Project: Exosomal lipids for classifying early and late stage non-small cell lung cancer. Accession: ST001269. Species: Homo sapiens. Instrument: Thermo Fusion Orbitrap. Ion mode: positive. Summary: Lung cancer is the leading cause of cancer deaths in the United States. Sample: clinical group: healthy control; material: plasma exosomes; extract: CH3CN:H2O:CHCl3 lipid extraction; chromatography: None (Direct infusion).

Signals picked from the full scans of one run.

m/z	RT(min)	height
696.607	2.08	2.0e5
785.653	2.08	2.0e5
689.563	2.08	1.6e5
587.318	2.08	1.5e5
850.542	2.08	1.5e5
759.638	2.08	1.5e5
531.274	2.08	1.4e5
652.500	2.08	1.4e5
719.649	2.08	1.4e5
766.575	2.08	1.3e5
483.218	2.08	1.3e5
1094.684	2.08	1.3e5
629.401	2.08	1.2e5
608.473	2.08	1.2e5
413.266	2.08	1.2e5
434.780	2.08	1.1e5
470.296	2.08	1.0e5
701.559	2.08	9.9e4
685.436	2.17	1.0e6
453.167	2.17	6.4e5
691.622	2.17	3.4e5
789.620	2.17	2.7e5
711.548	2.17	1.9e5
265.156	2.17	1.7e5
291.136	2.17	1.6e5
599.444	2.17	1.6e5
269.267	2.17	1.4e5
469.162	2.17	1.3e5
770.606	2.17	1.3e5
298.186	2.17	1.2e5
586.438	2.17	1.2e5
796.621	2.17	1.1e5
703.654	2.17	1.0e5
252.159	2.26	1.3e5
788.672	2.26	1.1e5
503.887	2.35	1.4e5
402.212	2.35	1.2e5
390.249	2.44	1.1e5
294.939	2.53	1.6e5
381.297	2.61	1.3e5
173.449	2.70	2.8e5
261.185	2.70	2.1e5
318.218	2.70	1.7e5
372.105	2.70	1.5e5
551.381	2.70	1.2e5
673.589	2.79	2.3e5
322.212	2.79	1.5e5
531.468	2.79	1.3e5
372.101	2.88	3.4e5
1329.065	2.88	2.1e5
610.184	2.88	1.6e5
296.295	2.88	1.4e5
786.601	2.97	4.9e6
782.570	2.97	2.2e6
671.574	2.97	1.4e6
785.588	2.97	1.1e6
244.191	2.97	9.8e5
503.325	2.97	8.8e5
703.575	2.97	7.5e5
642.618	2.97	7.3e5
502.316	2.97	3.7e5
983.875	2.97	3.6e5
738.647	2.97	2.5e5
787.669	2.97	2.4e5
794.606	2.97	2.4e5
373.098	2.97	2.2e5
768.590	2.97	2.2e5
617.356	2.97	2.2e5
312.290	2.97	1.9e5
858.482	2.97	1.8e5
298.274	2.97	1.5e5
526.361	2.97	1.4e5
731.606	2.97	1.2e5
316.212	3.06	1.5e7
758.569	3.06	8.9e6
663.454	3.06	5.7e6
415.211	3.06	5.3e6
753.613	3.06	4.6e6
202.180	3.06	2.8e6
272.186	3.06	2.1e6
441.788	3.06	1.7e6
675.678	3.06	1.7e6
440.410	3.06	1.6e6
360.324	3.06	1.6e6
302.196	3.06	1.5e6
298.310	3.06	1.3e6
810.601	3.06	1.2e6
806.570	3.06	1.2e6
384.772	3.06	1.2e6
314.305	3.06	1.1e6
317.324	3.06	1.0e6
468.441	3.06	1.0e6
416.228	3.06	9.2e5
437.193	3.06	9.0e5
332.280	3.06	9.0e5
271.282	3.06	8.5e5
496.340	3.06	8.2e5
268.263	3.06	7.9e5
681.650	3.06	6.8e5
568.457	3.06	6.8e5
528.411	3.06	6.6e5
780.551	3.06	6.6e5
498.804	3.06	5.0e5
829.799	3.06	4.8e5
834.601	3.06	4.7e5
440.358	3.06	4.6e5
473.286	3.06	4.6e5
723.588	3.06	4.6e5
336.326	3.06	4.4e5
813.684	3.06	4.1e5
340.357	3.06	3.8e5
340.348	3.06	3.8e5
872.770	3.06	3.6e5
531.408	3.06	3.6e5
524.371	3.06	3.6e5
230.248	3.06	3.2e5
490.265	3.06	3.2e5
278.186	3.06	3.1e5
752.607	3.06	3.0e5
427.251	3.06	3.0e5
220.146	3.06	3.0e5
279.159	3.06	2.9e5
357.215	3.06	2.9e5
702.651	3.06	2.8e5
756.554	3.06	2.7e5
734.570	3.06	2.7e5
362.759	3.06	2.6e5
522.356	3.06	2.6e5
419.775	3.06	2.5e5
337.235	3.06	2.5e5
396.332	3.06	2.5e5
584.473	3.06	2.4e5
751.620	3.06	2.4e5
772.585	3.06	2.4e5
360.202	3.06	2.3e5
811.669	3.06	2.2e5
362.298	3.06	2.1e5
265.180	3.06	2.1e5
934.741	3.06	2.0e5
583.879	3.06	1.9e5
804.551	3.06	1.9e5
354.337	3.06	1.8e5
1048.773	3.06	1.8e5
716.401	3.06	1.8e5
474.402	3.06	1.7e5
300.253	3.06	1.6e5
664.603	3.06	1.6e5
548.301	3.06	1.5e5
640.603	3.06	1.5e5
330.212	3.06	1.5e5
564.429	3.06	1.5e5
533.457	3.06	1.4e5
680.480	3.15	1.6e7
666.618	3.15	6.0e6
701.619	3.15	3.8e6
286.274	3.15	3.5e6
600.394	3.15	2.0e6
765.578	3.15	1.3e6
258.279	3.15	1.2e6
460.254	3.15	8.5e5
685.624	3.15	6.5e5
300.326	3.15	6.5e5
808.585	3.15	6.3e5
243.183	3.15	6.2e5
286.310	3.15	5.1e5
346.222	3.15	5.1e5
572.437	3.15	4.8e5
876.801	3.15	4.8e5
355.368	3.15	4.1e5
643.417	3.15	4.0e5
902.817	3.15	3.3e5
718.646	3.15	3.2e5
270.315	3.15	3.1e5
1000.788	3.15	3.0e5
567.364	3.15	2.6e5
537.535	3.15	2.3e5
366.373	3.15	2.1e5
280.263	3.15	1.9e5
318.218	3.15	1.9e5
463.801	3.15	1.6e5
504.280	3.15	1.6e5
698.541	3.15	1.5e5
850.542	3.15	1.3e5
230.175	3.15	1.3e5
394.257	3.15	1.2e5
432.238	3.24	2.8e6
784.585	3.24	2.5e6
315.253	3.24	1.9e6
529.399	3.24	1.0e6
690.618	3.24	7.0e5
669.637	3.24	6.3e5
279.093	3.24	5.9e5
686.439	3.24	5.1e5
609.325	3.24	4.4e5
643.622	3.24	3.8e5
386.326	3.24	3.6e5
652.418	3.24	3.1e5
284.258	3.24	3.0e5
565.567	3.24	3.0e5
604.370	3.24	2.7e5
474.233	3.24	2.7e5
786.503	3.24	2.5e5
742.575	3.24	2.4e5
474.270	3.24	2.3e5
328.357	3.24	2.3e5
310.310	3.24	2.2e5
574.286	3.24	2.2e5
285.170	3.24	1.8e5
899.789	3.24	1.7e5
245.194	3.24	1.7e5
585.428	3.24	1.6e5
392.288	3.24	1.6e5
587.318	3.24	1.6e5
538.431	3.24	1.4e5
411.222	3.24	1.4e5
273.262	3.24	1.4e5
417.231	3.33	1.9e5
253.143	3.33	1.5e5
193.159	3.33	1.3e5
761.588	3.60	1.0e6
220.182	3.60	5.3e5
900.801	3.60	4.3e5
281.175	3.60	1.4e5
328.248	3.60	1.4e5
377.233	3.60	1.4e5
376.313	3.60	1.2e5
520.340	3.69	5.0e5
300.700	3.69	4.0e5
256.300	3.69	3.6e5
203.184	3.69	2.7e5
683.491	3.69	2.4e5
221.170	3.69	1.8e5
565.502	3.69	1.6e5
225.148	3.69	1.5e5
203.107	3.69	1.3e5
221.181	3.69	1.2e5
724.507	3.78	1.4e5
273.189	3.96	2.4e5
599.390	4.05	6.6e6
764.574	4.05	3.9e6
485.359	4.05	2.9e6
317.215	4.05	2.8e6
750.559	4.05	2.7e6
430.244	4.05	2.2e6
906.710	4.05	2.2e6
713.422	4.05	1.5e6
932.726	4.05	1.5e6
503.325	4.05	1.3e6
360.238	4.05	9.7e5
415.254	4.05	8.7e5
484.384	4.05	7.5e5
882.569	4.05	6.9e5
430.914	4.05	6.9e5
498.901	4.05	6.7e5
550.629	4.05	5.5e5
736.543	4.05	5.2e5
555.364	4.05	5.2e5
585.375	4.05	4.7e5
862.684	4.05	4.3e5
935.745	4.05	4.1e5
658.468	4.05	3.6e5
948.721	4.05	3.5e5
629.583	4.05	3.4e5
410.472	4.05	3.2e5
601.397	4.05	3.1e5
780.459	4.05	2.9e5
996.600	4.05	2.8e5
768.537	4.05	2.7e5
743.433	4.05	2.7e5
461.257	4.05	2.5e5
259.282	4.05	2.4e5
614.442	4.05	2.3e5
329.243	4.05	2.1e5
610.489	4.05	1.9e5
301.211	4.05	1.9e5
585.557	4.05	1.9e5
723.661	4.05	1.9e5
673.581	4.05	1.8e5
437.186	4.05	1.8e5
488.301	4.05	1.7e5
757.448	4.05	1.7e5
519.320	4.05	1.7e5
226.951	4.14	1.1e6
566.889	4.14	6.5e5
572.845	4.14	1.9e5
504.858	4.14	1.9e5
464.143	4.14	1.6e5
270.978	4.14	1.4e5
372.105	4.14	1.3e5
766.581	4.23	3.9e5
244.263	4.32	1.7e7
288.290	4.32	1.5e7
338.342	4.32	1.1e7
195.102	4.32	8.7e6
272.295	4.32	6.5e6
668.634	4.32	1.3e6
228.269	4.32	1.3e6
300.199	4.32	1.2e6
540.426	4.32	1.1e6
408.308	4.32	9.4e5
668.625	4.32	7.3e5
228.196	4.32	7.1e5
874.786	4.32	6.4e5
302.269	4.32	6.3e5
332.316	4.32	6.1e5
214.253	4.32	5.6e5
330.300	4.32	5.0e5
812.616	4.32	4.8e5
361.327	4.32	4.0e5
775.595	4.32	3.8e5
376.233	4.32	3.8e5
445.120	4.32	3.5e5
583.377	4.32	3.5e5
898.786	4.32	3.5e5
467.244	4.32	3.2e5
582.458	4.32	2.9e5
903.820	4.32	2.7e5
562.343	4.32	2.6e5
332.207	4.32	2.6e5
695.574	4.32	2.3e5
453.188	4.32	2.2e5
334.178	4.32	2.1e5
333.283	4.32	2.0e5
442.791	4.32	2.0e5
349.181	4.32	2.0e5
503.887	4.32	1.8e5
243.685	4.32	1.8e5
688.603	4.32	1.8e5
564.296	4.32	1.8e5
249.182	4.32	1.7e5
485.388	4.32	1.7e5
299.269	4.32	1.7e5
610.329	4.32	1.4e5
173.449	4.41	7.7e5
161.096	4.41	7.6e5
362.926	4.41	4.7e5
616.463	4.41	3.1e5
441.332	4.41	3.0e5
227.128	4.41	2.2e5
294.939	4.41	2.0e5
835.604	4.41	2.0e5
305.172	4.41	1.6e5
219.174	4.50	2.5e7
432.280	4.50	9.8e6
476.307	4.50	8.9e6
388.254	4.50	8.5e6
193.122	4.50	8.0e6
520.333	4.50	5.6e6
279.232	4.50	5.3e6
270.279	4.50	5.0e6
344.228	4.50	4.6e6
316.321	4.50	4.5e6
221.154	4.50	4.0e6
564.359	4.50	3.5e6
235.169	4.50	2.9e6
300.202	4.50	2.6e6
560.328	4.50	2.1e6
327.201	4.50	1.9e6
516.302	4.50	1.9e6
371.228	4.50	1.8e6
604.354	4.50	1.7e6
608.385	4.50	1.7e6
472.275	4.50	1.6e6
369.352	4.50	1.6e6
209.117	4.50	1.6e6
271.274	4.50	1.5e6
251.201	4.50	1.4e6
648.380	4.50	1.3e6
239.149	4.50	1.2e6
304.285	4.50	1.1e6
272.258	4.50	1.1e6
179.107	4.50	1.1e6
200.237	4.50	1.1e6
180.138	4.50	1.0e6
255.159	4.50	1.0e6
249.185	4.50	9.5e5
778.590	4.50	9.4e5
428.249	4.50	9.3e5
652.412	4.50	9.2e5
692.406	4.50	8.5e5
284.295	4.50	8.2e5
694.496	4.50	7.9e5
256.175	4.50	7.8e5
300.290	4.50	7.6e5
283.190	4.50	7.3e5
223.133	4.50	7.3e5
283.175	4.50	7.1e5
299.306	4.50	6.8e5
256.263	4.50	6.2e5
205.159	4.50	5.7e5
258.170	4.50	5.6e5
736.433	4.50	5.6e5
680.634	4.50	5.3e5
225.112	4.50	5.2e5
253.180	4.50	5.0e5
217.159	4.50	4.9e5
203.143	4.50	4.7e5
236.177	4.50	4.7e5
384.223	4.50	4.5e5
696.438	4.50	4.5e5
